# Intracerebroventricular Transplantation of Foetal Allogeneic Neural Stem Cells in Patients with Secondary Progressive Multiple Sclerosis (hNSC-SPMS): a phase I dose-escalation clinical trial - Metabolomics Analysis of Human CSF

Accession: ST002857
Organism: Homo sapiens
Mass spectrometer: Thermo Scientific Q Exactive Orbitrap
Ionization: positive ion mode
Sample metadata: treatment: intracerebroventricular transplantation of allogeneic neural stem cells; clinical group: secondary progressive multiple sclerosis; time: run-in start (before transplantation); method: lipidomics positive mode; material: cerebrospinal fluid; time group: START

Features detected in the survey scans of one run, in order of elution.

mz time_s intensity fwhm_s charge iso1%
880.8326 226 3.1e4 8 - -
457.1990 226 2.1e4 33 - -
493.4085 226 1.7e4 27 - -
501.0868 226 1.3e4 8 - -
285.2982 227 1.5e5 83 - -
448.2694 227 1.0e5 83 - -
937.8612 227 9.0e4 18 1 86
202.9694 227 6.9e4 50 - -
515.0079 227 6.0e4 113 - -
382.9495 227 3.1e4 44 - -
227.0833 227 2.5e4 69 - -
1117.9990 227 1.9e4 10 - -
136.1122 227 1.2e4 12 - -
433.0048 229 6.8e4 66 - -
575.1052 229 1.7e4 25 - -
186.1125 229 1.2e4 7 - -
396.1752 230 1.8e4 35 - -
574.3165 231 6.4e4 86 - -
473.2897 231 2.6e4 79 - -
416.2152 231 2.4e4 78 - -
1116.9965 231 2.4e4 16 - -
679.3671 231 1.4e4 25 - -
374.2326 231 1.3e4 21 - -
420.2463 233 1.0e5 85 - -
244.1908 233 2.1e4 77 - -
379.1305 233 2.0e4 64 - -
198.1489 233 1.5e4 20 - -
470.2537 233 1.5e4 10 - -
1286.1880 233 1.4e4 13 - -
432.2372 233 1.3e4 13 - -
794.4466 234 1.9e4 27 - -
401.1960 234 1.7e4 23 - -
430.2437 235 1.8e4 20 - -
344.3525 235 1.6e4 26 - -
297.2902 235 1.4e4 22 - -
172.0969 235 1.3e4 10 - -
135.0837 237 1.2e4 9 - -
768.4105 238 1.5e4 12 - -
468.2148 238 1.4e4 10 - -
225.2090 238 1.3e4 10 - -
288.0661 239 1.4e4 12 - -
322.3186 240 1.4e4 13 - -
341.1749 242 7.9e4 89 - -
660.3530 242 5.7e4 86 - -
412.1886 242 5.1e4 57 - -
671.2433 242 1.6e4 25 - -
189.0910 242 1.6e4 25 - -
431.2430 243 1.2e5 85 - -
316.3212 243 4.3e4 48 - -
493.2586 243 2.6e4 76 - -
734.3895 243 2.2e4 72 - -
245.1859 244 1.9e4 35 - -
131.1626 244 1.7e4 23 - -
252.1310 244 1.3e4 14 - -
205.0038 246 4.3e4 85 - -
526.2817 246 3.1e4 76 - -
142.1228 246 1.9e4 38 - -
414.1853 246 1.8e4 34 - -
449.1491 246 1.3e4 18 - -
135.0805 247 1.3e5 89 - -
432.2467 247 2.5e4 68 - -
342.1782 247 1.9e4 70 - -
486.2759 248 5.4e4 86 - -
283.0475 248 1.6e4 9 - -
450.2490 250 2.6e4 78 - -
461.2898 251 1.4e5 91 - -
479.1858 251 2.2e4 34 - -
527.3199 252 7.5e4 83 - -
394.1797 252 4.8e4 85 - -
480.3230 252 3.7e4 87 - -
258.2703 252 1.7e4 39 - -
184.1698 253 3.9e4 103 - -
160.0456 253 3.8e4 51 - -
702.3996 253 3.6e4 83 - -
286.3017 253 1.6e4 29 - -
604.3268 253 1.5e4 10 - -
174.1125 253 1.3e4 9 - -
227.0398 255 1.9e4 33 - -
417.1296 255 1.8e4 33 - -
340.3577 255 1.6e4 29 - -
449.2733 256 3.1e4 81 - -
525.1890 256 2.8e4 66 - -
179.0765 256 2.5e4 39 - -
454.2361 256 2.2e4 33 - -
210.1488 256 1.8e4 23 - -
479.2850 256 1.8e4 30 - -
540.4471 256 1.7e4 53 - -
251.1642 257 2.8e5 94 - -
418.2225 257 1.8e5 87 - -
130.1592 257 1.6e5 102 - -
173.0962 257 4.9e4 86 - -
477.1890 257 4.5e4 55 1 38
643.3462 257 3.1e4 78 - -
170.1652 257 2.5e4 89 - -
248.0348 257 2.4e4 72 - -
387.1804 257 2.0e4 70 - -
359.1857 257 1.8e4 47 - -
297.2425 257 1.6e4 42 - -
437.2729 259 2.8e5 86 - -
526.3166 259 2.1e5 86 - -
